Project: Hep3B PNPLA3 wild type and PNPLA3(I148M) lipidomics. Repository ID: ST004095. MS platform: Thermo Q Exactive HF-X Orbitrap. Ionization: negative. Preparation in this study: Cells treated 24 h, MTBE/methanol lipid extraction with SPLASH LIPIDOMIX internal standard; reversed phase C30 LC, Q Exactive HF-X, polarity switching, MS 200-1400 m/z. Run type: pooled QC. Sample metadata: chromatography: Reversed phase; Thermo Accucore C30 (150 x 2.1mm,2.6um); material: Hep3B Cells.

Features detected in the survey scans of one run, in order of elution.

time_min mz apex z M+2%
0.74 210.8836 1.1e5 - -
0.74 212.8814 7.9e4 - -
0.77 224.8031 4.9e4 - -
0.80 222.9779 2.7e5 - -
0.80 221.9815 6.9e4 - -
0.82 225.8969 4.0e4 - -
0.83 217.8652 3.3e5 - -
0.83 203.8438 1.6e5 - -
0.83 267.0735 9.4e4 - -
0.83 214.4196 7.6e4 - -
0.83 212.8490 4.5e4 - -
0.85 240.9284 5.5e4 - -
0.85 296.8901 4.9e4 - -
0.86 384.9353 3.3e5 - -
0.86 238.9313 2.2e5 - -
0.86 306.9190 1.8e5 - -
0.86 452.9227 1.6e5 - -
0.86 242.0796 1.3e5 - -
0.86 374.9064 1.2e5 - -
0.86 510.8810 8.9e4 - -
0.86 312.0949 8.8e4 - -
0.86 231.9918 8.6e4 - -
0.86 442.8938 7.1e4 - -
0.86 217.9761 7.0e4 - -
0.86 308.9160 6.4e4 - -
0.86 264.9342 6.3e4 - -
0.86 243.0618 5.4e4 - -
0.86 362.9410 4.7e4 - -
0.86 289.0677 4.0e4 - -
0.88 328.9794 3.6e5 1 10
0.88 302.1009 2.6e5 1 -
0.88 226.9656 1.6e5 1 17
0.88 214.0482 1.4e5 - -
0.88 520.9099 1.3e5 - -
0.88 369.0437 1.2e5 - -
0.88 588.8975 8.0e4 - -
0.88 225.0166 6.9e4 - -
0.88 294.9533 6.6e4 - -
0.88 298.9428 6.4e4 - -
0.88 202.9284 6.2e4 - -
0.88 220.8771 5.8e4 - -
0.88 218.1030 5.7e4 - -
0.88 656.8853 5.0e4 - -
0.88 578.8687 5.0e4 - -
0.90 248.9021 1.3e5 1 -
0.90 289.1082 8.0e4 - -
0.90 222.8778 7.7e4 - -
0.90 310.9308 6.7e4 - -
0.90 219.8782 4.7e4 - -
0.90 216.8792 4.1e4 - -
0.91 259.0975 2.0e5 1 -
0.91 251.0957 1.9e5 1 -
0.91 365.1394 9.0e4 - -
0.91 646.8570 4.4e4 - -
0.93 242.9432 1.7e5 - -
0.93 457.1656 8.3e4 1 -
0.93 227.0921 6.5e4 - -
0.93 395.1499 5.0e4 - -
0.93 327.1195 4.3e4 - -
0.94 351.1237 2.4e5 1 -
0.94 228.1602 2.1e5 1 -
0.94 239.0922 2.1e5 1 -
0.94 335.1289 1.8e5 1 -
0.94 333.1131 1.5e5 1 -
0.94 238.0718 1.5e5 - -
0.94 229.0867 1.2e5 1 -
0.94 211.0760 1.0e5 - -
0.94 257.0818 8.1e4 - -
0.94 293.0044 6.6e4 - -
0.94 413.3019 6.3e4 - -
0.94 471.1816 5.5e4 1 92
0.94 341.0953 4.9e4 - -
0.94 364.1556 4.6e4 - -
0.94 272.1868 4.3e4 - -
0.94 331.2237 4.2e4 - -
0.94 547.2123 4.1e4 - -
0.96 447.1343 3.5e5 1 -
0.96 623.2439 2.9e5 1 9
0.96 525.1530 2.7e5 1 -
0.96 211.0971 1.6e5 1 -
0.96 729.2859 1.5e5 1 -
0.96 543.0729 9.7e4 1 -
0.96 631.1948 9.6e4 1 -
0.96 441.1711 7.4e4 1 -
0.96 835.3279 7.3e4 1 -
0.96 435.1726 7.0e4 - -
0.96 267.1238 4.7e4 - -
0.96 353.0854 4.5e4 - -
0.96 380.0823 4.4e4 - -
0.96 363.1238 4.2e4 - -
0.96 443.3125 4.0e4 - -
0.97 419.1111 2.8e5 1 -
0.97 271.0612 2.7e5 1 -
0.97 441.3332 1.2e5 1 -
0.97 310.1638 7.0e4 - -
0.97 257.1393 5.0e4 - -
0.97 252.1364 4.5e4 - -
0.97 243.1236 3.9e4 - -
0.99 206.1545 1.5e5 1 -
0.99 439.1557 8.9e4 1 -
0.99 227.1285 6.3e4 - -
0.99 334.1447 5.2e4 - -
0.99 215.1285 5.0e4 - -
0.99 743.1486 4.0e4 - -
1.00 285.0768 3.2e5 1 -
1.00 491.1922 9.5e4 1 -
1.00 922.4807 7.0e4 1 -
1.00 679.1351 5.8e4 - -
1.00 214.4149 5.4e4 - -
1.00 269.1394 5.1e4 - -
1.00 471.3438 4.8e4 - -
1.00 329.2331 4.5e4 - -
1.00 327.1807 4.0e4 - -
1.02 297.1705 8.6e4 - -
1.02 359.1325 6.8e4 - -
1.02 229.1442 5.4e4 - -
1.02 213.0552 4.9e4 - -
1.02 323.1501 4.1e4 - -
1.02 203.0597 4.1e4 - -
1.02 277.1445 4.1e4 - -
1.04 295.1550 1.5e5 - -
1.04 469.3645 1.1e5 1 -
1.05 325.1659 1.3e5 1 -
1.05 241.1442 5.0e4 - -
1.05 258.0771 5.0e4 - -
1.05 447.1059 4.4e4 - -
1.07 423.1636 1.9e5 1 -
1.07 505.0488 7.6e4 1 -
1.07 429.0506 4.6e4 - -
1.08 255.0662 2.6e5 1 -
1.08 253.1444 1.4e5 - -
1.08 209.1542 1.1e5 1 -
1.08 224.8031 6.6e4 - -
1.08 270.2076 5.3e4 - -
1.10 433.1403 3.1e5 1 -
1.10 271.0160 1.3e5 - -
1.10 307.1551 7.3e4 - -
1.10 401.1791 5.2e4 - -
1.10 226.8009 5.0e4 - -
1.11 327.0874 4.9e4 - -
1.11 311.1854 4.5e4 - -
1.13 210.8836 2.8e5 - -
1.13 212.8814 2.0e5 - -
1.13 223.1336 5.7e4 - -
1.13 243.1599 5.2e4 - -
1.13 499.3753 4.6e4 - -
1.13 214.8788 4.5e4 - -
1.14 236.1051 1.3e5 1 -
1.14 407.1686 1.0e5 1 -
1.14 221.1543 8.9e4 1 -
1.14 235.1700 5.0e4 - -
1.16 239.0670 6.5e4 - -
1.16 220.1465 4.7e4 - -
1.16 211.1335 4.2e4 - -
1.17 239.1286 3.1e5 1 -
1.19 236.1415 2.4e5 1 -
1.19 356.0752 1.2e5 1 -
1.22 387.2864 1.7e5 1 -
1.23 308.0751 1.7e5 1 -
1.32 208.0975 5.1e4 - -
1.33 293.1395 8.9e4 1 -
1.35 433.1404 2.6e5 1 4
1.35 353.2003 2.5e5 1 -
1.35 465.2855 4.7e4 1 -
1.35 212.9105 4.4e4 - -
1.35 278.1397 4.2e4 1 -
1.40 397.2263 1.2e5 - -
1.40 280.1554 7.2e4 - -
1.43 388.1554 1.6e5 1 -
1.43 502.1485 7.8e4 - -
1.46 233.1544 1.2e5 1 -
1.47 315.2538 5.9e4 1 -
1.55 498.2627 9.6e4 1 -
1.57 619.2889 5.0e4 1 -
1.57 481.2572 4.5e4 1 -
1.62 353.2003 3.6e5 1 5
1.62 415.3177 5.4e4 1 -
1.62 346.1448 4.1e4 1 -
1.63 221.1543 5.2e4 1 -
1.66 249.1494 1.8e5 1 -
1.69 397.2264 2.0e5 1 -
1.71 433.1807 4.9e4 1 -
1.73 512.2992 2.3e5 1 7
1.74 391.2854 1.3e5 1 -
1.74 441.2526 1.1e5 1 -
1.74 557.2887 3.9e4 1 -
1.74 437.2906 3.9e4 1 -
1.76 424.2470 8.4e4 1 -
1.76 612.3304 6.3e4 1 -
1.77 485.2788 6.2e4 1 -
1.81 524.2781 3.0e5 1 6
1.81 339.1997 2.3e5 1 -
1.84 250.1446 2.6e5 1 -
1.85 588.3305 1.4e5 1 8
1.88 450.2625 1.6e5 1 -
1.88 478.2939 5.2e4 1 -
1.90 564.3305 9.1e4 1 -
1.91 552.2731 8.3e4 1 -
1.94 476.2780 6.5e4 1 -
1.94 471.2668 4.0e4 1 -
